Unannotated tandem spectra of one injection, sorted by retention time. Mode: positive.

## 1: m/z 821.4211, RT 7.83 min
mz,intensity
105.0327,73
177.0887,178
277.1386,47
378.1972,44
599.2826,229
600.2809,70
617.2908,200
618.2938,60
818.5338,57
821.4219,999

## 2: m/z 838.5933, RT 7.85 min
mz,intensity
523.3627,161
524.3590,168
543.9597,99
807.5643,102
834.6344,237
835.6412,92
836.0287,128
836.5087,122
836.5710,105
838.5945,999

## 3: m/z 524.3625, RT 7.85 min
mz,intensity
183.2032,194
227.1241,206
245.1415,223
286.2837,405
315.2900,264
481.2302,264
489.4141,194
507.4233,411
521.2155,212
524.3663,999

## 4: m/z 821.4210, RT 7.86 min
mz,intensity
105.0313,57
177.0921,76
383.3112,46
477.2434,45
578.3073,42
599.2814,165
600.2885,63
617.2913,131
618.2938,74
821.4202,999

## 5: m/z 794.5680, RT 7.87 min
mz,intensity
105.0319,23
129.0534,23
365.1381,22
577.2983,24
669.3458,28
790.6146,95
791.5258,20
791.6166,85
792.5320,22
794.5681,999

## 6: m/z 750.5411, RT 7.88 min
mz,intensity
133.0844,13
385.2242,12
405.3035,12
729.5596,22
730.5502,18
746.5871,83
747.5861,84
750.5418,999

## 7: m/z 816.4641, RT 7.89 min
mz,intensity
105.0319,212
111.0440,175
177.0892,718
377.1941,209
577.3013,999
578.3040,319
599.2806,281
617.2916,228
799.4435,397
800.4352,251

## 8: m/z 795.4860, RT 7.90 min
mz,intensity
111.0464,82
129.0555,56
177.0856,59
251.0422,62
385.2345,53
495.3060,62
523.2885,76
577.2957,80
793.4434,53
795.4877,999

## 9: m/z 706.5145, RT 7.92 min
mz,intensity
178.1154,54
237.1089,43
365.1332,555
366.1375,203
367.1447,49
413.2159,46
685.5281,48
702.5636,54
703.5683,102
706.5131,999

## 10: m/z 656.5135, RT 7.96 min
mz,intensity
117.0874,187
135.1189,128
175.1454,123
313.3061,226
345.1257,138
357.3412,221
397.2359,153
471.8018,143
639.4990,999
640.5050,192

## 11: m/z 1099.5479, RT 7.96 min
mz,intensity
105.0328,123
177.0904,999
178.0927,86
201.1101,73
377.1947,546
378.1975,114
577.2986,274
578.3024,80
777.4045,200
778.4058,101

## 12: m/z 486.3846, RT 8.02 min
mz,intensity
195.1209,20
405.3540,63
486.3836,999

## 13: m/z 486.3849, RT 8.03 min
mz,intensity
195.1214,30
405.3568,52
486.3834,999

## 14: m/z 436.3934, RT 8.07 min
mz,intensity
121.0654,50
133.0850,161
153.0369,54
177.1111,113
195.1213,423
313.3132,136
419.3732,999
420.3728,195
421.3706,109
434.3660,63

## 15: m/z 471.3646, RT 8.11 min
mz,intensity
117.0900,114
175.1296,108
177.0873,67
214.0782,67
271.7404,76
305.2901,67
425.3454,70
429.7911,76
469.3469,73
471.3633,999

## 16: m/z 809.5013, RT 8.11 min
mz,intensity
342.2682,45
385.2423,49
464.3447,61
469.2380,63
537.2908,88
805.5313,49
806.5063,58
807.4880,49
807.5237,52
809.5010,999

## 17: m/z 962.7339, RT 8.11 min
mz,intensity
115.1103,87
177.0899,55
195.0987,60
289.2408,55
485.2812,73
505.3430,97
506.3506,74
573.3077,47
959.5747,65
962.7325,999

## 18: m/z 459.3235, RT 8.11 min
mz,intensity
107.0869,82
109.0628,82
153.0909,79
249.1105,92
349.2673,82
427.3620,117
443.3537,104
444.3589,101
457.3438,79
459.3181,999

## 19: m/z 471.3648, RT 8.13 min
mz,intensity
121.1047,70
123.1127,57
195.1069,70
217.1263,57
239.2411,65
250.1911,60
303.1989,70
469.3408,77
469.3844,72
471.3635,999

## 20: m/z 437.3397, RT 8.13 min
mz,intensity
121.1019,364
133.0607,201
155.0107,225
175.1112,201
184.1111,201
189.1273,194
195.1236,465
399.2484,256
419.3735,318
437.3380,999

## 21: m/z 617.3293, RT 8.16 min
mz,intensity
142.9371,111
173.1332,56
243.1179,81
427.3534,73
497.3787,175
513.3748,69
538.4450,54
539.4729,60
615.4509,53
617.3279,999

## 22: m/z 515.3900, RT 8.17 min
mz,intensity
141.1108,97
177.0890,112
178.0973,77
231.1212,120
245.1414,86
321.1686,74
479.3719,92
481.3611,74
482.4020,77
515.3896,999

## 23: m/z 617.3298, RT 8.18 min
mz,intensity
142.9386,68
239.0836,70
265.0983,73
283.2586,68
409.3416,62
497.3792,74
498.3847,92
513.3708,87
575.3918,63
617.3286,999

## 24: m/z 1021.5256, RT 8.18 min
mz,intensity
177.0895,113
201.1160,69
377.1989,64
423.1955,71
677.3454,82
799.3873,258
800.3926,177
817.3994,149
818.4037,82
1021.5262,999

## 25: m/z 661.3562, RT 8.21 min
mz,intensity
142.9369,25
239.0856,20
243.1190,18
265.0984,36
287.1441,16
541.4080,132
542.4086,44
653.4409,14
659.4813,44
661.3562,999

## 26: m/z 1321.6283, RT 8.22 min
mz,intensity
139.1441,52
177.0868,71
202.1170,54
745.3326,83
746.3481,81
799.3857,56
945.4402,64
1000.5027,56
1317.6732,73
1321.6349,999

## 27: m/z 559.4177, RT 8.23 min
mz,intensity
130.0462,58
227.1240,130
269.1248,63
355.2771,127
511.3376,95
511.8434,58
525.3732,72
539.4293,76
557.3633,76
559.4178,999

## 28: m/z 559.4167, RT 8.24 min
mz,intensity
102.0695,62
169.0814,62
171.1336,52
177.1084,55
213.1570,55
221.1342,59
508.9935,62
525.3884,57
557.4315,59
559.4160,999

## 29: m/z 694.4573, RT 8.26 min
mz,intensity
149.0604,60
211.0925,92
337.1045,150
505.3504,80
655.4742,73
666.5100,58
690.5104,73
691.4449,62
691.4635,86
694.4586,999

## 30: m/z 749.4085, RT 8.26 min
mz,intensity
283.1075,23
385.2818,39
629.4584,260
630.4597,158
631.4663,35
647.4655,35
648.4691,74
649.4753,36
747.4711,22
749.4086,999

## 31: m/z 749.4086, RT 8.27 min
mz,intensity
283.1129,23
385.2833,30
629.4573,218
630.4608,62
631.4644,24
647.4690,24
648.4761,61
649.4768,50
650.4823,29
749.4074,999

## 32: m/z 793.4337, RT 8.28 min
mz,intensity
365.1342,46
630.4660,31
673.4847,281
674.4836,103
675.4983,43
691.4962,54
692.5016,159
693.5002,105
791.5900,70
793.4352,999

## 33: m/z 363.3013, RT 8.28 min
mz,intensity
105.0315,999
106.0337,134
111.0442,161
121.1026,161
141.1597,161
163.0747,463
164.0765,831
165.0817,429
243.0960,288
334.7014,168

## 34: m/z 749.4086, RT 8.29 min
mz,intensity
173.1519,25
309.1309,23
585.4348,21
629.4587,229
630.4626,107
631.4667,29
647.4655,34
648.4695,41
649.4753,50
749.4076,999

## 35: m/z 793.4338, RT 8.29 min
mz,intensity
239.0823,19
673.4836,169
674.4908,76
675.4805,28
691.4953,30
692.5017,82
693.4977,51
694.5023,17
705.3788,17
793.4339,999

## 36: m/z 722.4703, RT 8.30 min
mz,intensity
365.1353,86
415.2514,58
625.4887,75
642.5154,999
643.5177,376
644.5185,73
647.4700,152
719.4771,68
720.4708,81
720.6348,65

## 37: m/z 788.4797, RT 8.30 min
mz,intensity
309.2720,19
365.1339,27
673.4786,102
687.5347,43
691.4960,999
692.4973,467
693.5019,117
694.5112,31
708.4678,19
756.4915,20

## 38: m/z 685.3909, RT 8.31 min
mz,intensity
105.0324,46
177.0894,50
227.1278,28
245.1373,16
378.2036,26
543.3708,17
603.4438,129
604.4496,51
605.4503,31
685.3919,999

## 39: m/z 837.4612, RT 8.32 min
mz,intensity
717.5121,228
718.5132,117
719.5163,22
735.5224,57
736.5270,150
737.5238,103
749.3990,45
757.5712,24
758.5818,22
837.4612,999

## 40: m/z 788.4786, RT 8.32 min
mz,intensity
177.1085,25
251.1544,18
585.4431,21
673.4859,90
687.5395,29
691.4949,999
692.5001,440
693.5024,133
694.5003,30
786.6121,35

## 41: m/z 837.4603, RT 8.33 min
mz,intensity
239.0847,28
717.5096,290
718.5101,134
719.5128,76
735.5228,62
736.5244,182
737.5214,68
834.5575,34
835.6049,42
837.4604,999

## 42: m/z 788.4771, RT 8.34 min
mz,intensity
361.2167,27
673.4812,100
687.5533,59
691.4955,999
691.6040,30
692.4981,481
693.5048,102
709.4642,29
785.5312,32
786.6253,69

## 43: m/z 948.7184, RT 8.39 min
mz,intensity
115.0754,56
181.0915,54
222.1052,59
358.7575,56
572.7791,59
890.6960,52
931.6857,78
945.6351,56
946.6418,85
948.7146,999

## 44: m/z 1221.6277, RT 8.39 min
mz,intensity
274.1613,80
377.2005,80
476.1693,83
646.3426,110
979.5006,83
999.4883,415
1000.4984,113
1001.5059,93
1017.5021,126
1221.6276,999

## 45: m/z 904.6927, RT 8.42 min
mz,intensity
94.0640,86
104.0633,74
109.1002,77
123.0775,80
560.3921,141
561.4304,98
577.2961,77
887.6535,165
902.6962,86
904.6877,999

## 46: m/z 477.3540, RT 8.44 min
mz,intensity
128.0632,62
171.1299,75
177.0847,92
191.1753,60
439.3733,95
443.3730,62
474.3524,172
475.2996,85
475.3507,140
477.3520,999

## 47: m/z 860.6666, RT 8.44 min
mz,intensity
133.0836,41
177.0900,46
177.1129,40
193.1265,43
477.3065,44
489.3568,43
496.3392,41
843.6324,106
857.4545,64
860.6620,999

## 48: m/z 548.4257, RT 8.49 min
mz,intensity
115.1105,225
117.0879,114
173.1530,253
295.2250,174
539.9116,782
540.4131,378
540.9179,197
542.3863,192
542.8864,119
548.4250,999

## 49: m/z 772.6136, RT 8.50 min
mz,intensity
117.0910,61
121.0632,51
121.1026,50
211.1561,48
275.1234,50
337.1077,67
365.1321,105
755.5838,101
756.5878,111
772.6141,999

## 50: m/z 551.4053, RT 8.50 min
mz,intensity
115.1101,259
173.1520,312
539.9138,740
540.4147,508
540.9196,571
542.3913,541
548.4239,564
548.9238,680
549.4219,378
551.4035,999

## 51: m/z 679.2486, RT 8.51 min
mz,intensity
337.1023,695
338.1042,145
365.1346,999
366.1351,334
367.1469,71
397.2719,71
519.1858,69
645.4200,79
676.4898,66
676.6209,91

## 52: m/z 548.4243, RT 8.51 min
mz,intensity
115.1108,105
173.1530,212
174.1548,82
269.7194,125
539.9111,413
540.4113,509
540.9127,140
542.3870,247
542.8887,93
548.4243,999

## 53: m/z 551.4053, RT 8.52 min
mz,intensity
115.1104,193
539.9123,304
540.4121,333
540.9136,190
542.3903,367
542.8929,184
548.4243,318
548.9263,422
549.4250,265
551.4032,999

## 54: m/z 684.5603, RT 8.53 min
mz,intensity
133.0842,78
341.3393,49
351.2510,49
369.2565,40
386.3751,35
415.2498,90
667.5349,240
668.5358,103
681.5024,43
684.5616,999

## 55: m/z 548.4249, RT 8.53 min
mz,intensity
117.0905,177
173.1528,386
214.1574,191
231.1937,206
298.7360,177
539.9116,999
540.4129,657
540.9154,292
542.8885,544
548.4257,934

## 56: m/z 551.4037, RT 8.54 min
mz,intensity
115.1074,329
173.1527,314
539.9095,367
540.4117,295
540.9194,287
542.3877,559
548.4268,356
548.9239,406
549.4249,436
551.4070,999

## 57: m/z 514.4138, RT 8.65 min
mz,intensity
105.0354,146
111.1176,135
177.0892,367
193.1239,205
195.1460,167
197.1592,146
210.1261,211
511.3918,173
511.9907,140
514.4144,999

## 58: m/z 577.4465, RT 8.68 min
mz,intensity
115.1098,67
117.0907,58
173.1510,245
269.7206,62
568.9311,605
569.4353,332
569.9318,157
571.4117,88
571.9076,59
577.4440,999

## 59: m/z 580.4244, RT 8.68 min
mz,intensity
115.1108,144
173.1524,202
231.1932,202
568.9310,476
569.4316,492
577.4127,219
577.4453,647
577.9483,663
578.4426,288
580.4253,999

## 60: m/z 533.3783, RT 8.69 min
mz,intensity
107.0867,40
120.9649,37
131.0810,37
150.1023,47
284.2970,34
311.2909,44
333.1903,39
428.7781,37
531.3770,173
533.3812,999

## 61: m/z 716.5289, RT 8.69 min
mz,intensity
125.0947,205
227.1236,999
377.2014,353
397.2221,969
415.2323,597
416.2352,270
511.4020,300
681.4940,448
682.4899,266
716.5319,273

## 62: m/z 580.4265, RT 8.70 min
mz,intensity
115.1110,136
173.1523,200
568.9324,531
569.4347,168
569.9327,170
571.4114,174
577.4461,350
577.9456,489
578.4490,315
580.4262,999

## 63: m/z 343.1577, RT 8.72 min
mz,intensity
105.0337,450
106.0370,123
129.0550,71
163.0740,999
164.0742,228
165.0062,77
248.1356,74
309.1617,74
309.2106,89
326.3376,74

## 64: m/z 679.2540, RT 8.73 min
mz,intensity
235.1290,47
279.2043,39
283.2602,114
337.1035,394
337.1902,39
338.1082,66
365.1330,999
366.1398,189
367.1380,40
677.4582,62

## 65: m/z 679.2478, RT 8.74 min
mz,intensity
261.1086,31
283.2622,68
337.1040,419
338.1054,142
365.1336,999
366.1372,207
367.1477,36
676.4402,31
676.4847,39
677.4633,59

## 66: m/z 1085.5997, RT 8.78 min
mz,intensity
105.0329,176
177.0873,99
342.2657,102
545.2377,150
745.3365,120
763.4594,104
764.4705,115
963.5610,136
1081.6588,120
1085.6006,999

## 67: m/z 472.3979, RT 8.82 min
mz,intensity
143.0686,60
175.0147,999
176.0190,61
193.0238,131
295.2994,32
315.1712,220
316.1780,53
438.3531,36
455.3256,61
455.3744,31

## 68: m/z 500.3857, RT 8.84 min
mz,intensity
95.0506,52
141.1590,89
175.0140,999
244.1310,57
285.2868,59
315.1684,397
316.1805,127
447.2685,54
455.3273,336
456.3299,125

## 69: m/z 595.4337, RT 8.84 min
mz,intensity
112.0860,267
117.0954,96
139.1115,123
141.1130,999
149.0980,115
183.1064,195
295.1827,183
499.3961,127
525.3763,151
593.4566,127

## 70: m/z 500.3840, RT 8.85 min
mz,intensity
153.0936,66
175.0145,999
176.0162,106
177.0866,85
193.0243,144
227.1268,49
315.1695,275
365.1272,80
455.3335,179
456.3345,72

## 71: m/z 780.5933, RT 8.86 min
mz,intensity
115.0748,63
115.1121,66
173.1504,177
175.1290,69
231.1949,68
325.2018,66
365.1346,999
366.1364,237
503.3626,65
780.5912,593

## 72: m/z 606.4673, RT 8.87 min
mz,intensity
115.1109,78
117.0889,102
173.1528,103
175.1325,66
231.1938,98
423.3602,84
597.9539,338
598.4542,156
600.9329,65
606.4667,999

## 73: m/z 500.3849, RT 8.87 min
mz,intensity
95.0473,66
175.0148,999
177.0888,48
177.1170,58
269.8661,48
315.1705,323
316.1721,92
347.8907,48
455.3263,165
456.3317,110

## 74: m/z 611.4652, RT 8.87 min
mz,intensity
173.1517,119
214.1546,175
231.1978,108
423.3604,999
424.3645,278
600.9258,88
608.4183,166
608.9450,119
609.4390,145
609.9480,85

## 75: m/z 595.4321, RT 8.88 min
mz,intensity
112.0881,211
113.0879,109
141.1120,999
173.1525,150
175.0148,157
231.1964,128
261.1263,83
295.1924,176
455.3495,90
553.4326,93

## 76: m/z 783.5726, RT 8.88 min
mz,intensity
115.1090,105
173.1516,87
175.0125,85
365.1350,999
366.1372,321
367.1427,104
780.5919,695
781.0919,551
781.5938,395
783.5709,569

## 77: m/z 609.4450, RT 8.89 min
mz,intensity
173.1517,109
423.3627,105
597.9524,117
598.4525,113
598.9549,78
606.4664,304
606.9678,321
607.4167,999
607.4652,182
609.4452,499

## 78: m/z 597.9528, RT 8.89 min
mz,intensity
112.0866,200
115.1118,214
141.1132,999
173.1526,301
175.1313,181
298.7420,194
317.1737,205
595.4301,230
596.4390,252
597.9551,282

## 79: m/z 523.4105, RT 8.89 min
mz,intensity
124.9946,109
145.1207,214
243.0994,439
383.2552,999
384.2627,214
385.2574,175
480.3101,136
521.2111,179
521.3730,152
523.4111,754

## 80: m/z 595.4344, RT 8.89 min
mz,intensity
112.0851,163
115.1111,98
141.1124,999
173.1510,117
175.1313,109
199.1659,70
231.1931,228
233.1733,85
277.1760,105
295.1876,67

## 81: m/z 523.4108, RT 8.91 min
mz,intensity
98.9832,109
141.1585,102
145.1204,211
243.0983,460
383.2542,999
384.2541,181
385.2592,106
521.2120,286
521.3847,126
523.4087,730

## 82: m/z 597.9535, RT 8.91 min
mz,intensity
112.0846,217
117.0925,335
141.1129,999
173.1520,266
225.0767,434
231.1936,200
269.7214,283
595.4363,256
596.4423,266
597.9528,690

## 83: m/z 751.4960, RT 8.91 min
mz,intensity
186.1021,87
309.1165,90
311.2965,117
337.1021,829
338.1049,147
339.0952,84
365.1375,134
437.2133,84
748.5856,87
751.4945,999

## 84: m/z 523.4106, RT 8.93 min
mz,intensity
98.9819,89
145.1217,169
243.0980,449
244.1006,112
383.2550,989
384.2572,174
521.2152,295
521.3774,89
521.4126,99
523.4099,999

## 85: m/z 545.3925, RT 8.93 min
mz,intensity
146.9862,49
167.1063,57
180.8428,51
185.1146,79
213.1601,51
226.9461,53
266.0841,72
379.2527,57
405.2419,66
545.3943,999

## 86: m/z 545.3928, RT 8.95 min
mz,intensity
185.1149,72
186.1183,44
191.0050,44
239.2382,42
254.2613,44
265.0769,120
266.0906,79
507.4053,153
509.4216,61
545.3938,999

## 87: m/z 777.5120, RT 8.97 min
mz,intensity
115.1117,180
117.0900,132
173.1530,225
231.1889,135
233.1809,166
298.7365,222
337.1031,121
774.5357,132
775.5927,267
777.5129,999

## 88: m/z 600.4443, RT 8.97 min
mz,intensity
133.0629,201
161.0596,253
207.0640,245
225.0746,999
255.1943,332
281.1371,209
299.1481,265
327.2509,182
411.2712,498
414.3896,174

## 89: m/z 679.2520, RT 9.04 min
mz,intensity
327.0765,161
337.1036,545
338.1084,164
365.1346,999
366.1400,370
383.1407,165
439.2005,217
495.2549,92
663.4486,400
664.4568,146

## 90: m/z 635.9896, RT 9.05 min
mz,intensity
115.1113,123
117.0899,105
141.1132,102
173.1507,162
283.2647,107
626.9727,238
627.4719,123
629.4447,154
633.4214,301
635.9854,999

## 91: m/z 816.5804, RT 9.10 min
mz,intensity
129.0522,216
201.1098,242
327.2491,273
455.3001,277
527.3600,277
695.3974,251
799.5535,405
800.5541,295
813.6416,224
816.5869,999

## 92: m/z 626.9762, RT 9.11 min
mz,intensity
115.0732,261
115.1109,261
117.0893,205
173.1518,726
233.1747,213
243.1770,197
411.3607,213
623.4350,438
624.4412,257
626.9738,999

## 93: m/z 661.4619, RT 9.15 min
mz,intensity
142.1196,93
169.1307,86
175.0140,93
233.1713,141
247.1752,103
334.3016,86
365.1366,117
526.3134,86
658.5492,103
661.4630,999

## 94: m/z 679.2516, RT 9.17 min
mz,intensity
214.1510,27
283.2640,64
308.2571,26
309.2702,30
337.1030,409
338.1088,78
365.1346,999
366.1378,203
663.4551,30
677.6113,33

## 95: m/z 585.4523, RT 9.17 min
mz,intensity
173.1481,162
214.1365,93
214.1593,93
277.2214,93
283.2637,97
295.1883,144
411.3599,999
412.3643,439
413.3743,140
585.4504,176

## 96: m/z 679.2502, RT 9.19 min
mz,intensity
279.1314,32
283.2603,74
284.2635,32
298.7293,32
337.1030,675
338.1064,125
365.1343,999
366.1377,345
367.1428,61
676.4518,36

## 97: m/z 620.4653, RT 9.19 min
mz,intensity
173.1513,219
201.1122,140
366.1321,163
617.2805,202
617.4359,550
617.4751,286
617.7974,264
618.2880,146
618.4351,623
620.4612,999

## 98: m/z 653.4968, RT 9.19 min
mz,intensity
214.1511,110
337.1035,999
338.1055,157
339.1119,69
361.2338,128
371.2370,208
372.2442,92
379.2495,67
651.4320,73
653.4938,406

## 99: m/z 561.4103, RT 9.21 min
mz,intensity
97.0981,110
121.0983,114
129.1455,95
210.1204,160
218.9315,84
523.4076,152
539.3282,87
559.4185,198
559.8820,95
561.4109,999

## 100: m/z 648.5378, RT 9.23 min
mz,intensity
324.2950,52
337.1038,999
338.1075,202
365.1296,46
379.2469,49
431.0824,45
645.4691,68
646.4501,46
646.5685,49
648.5394,112

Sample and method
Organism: Homo sapiens
MS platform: maXis
Run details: material: skin swab
Data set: Topobiographical molecular analysis of human skin
Accession: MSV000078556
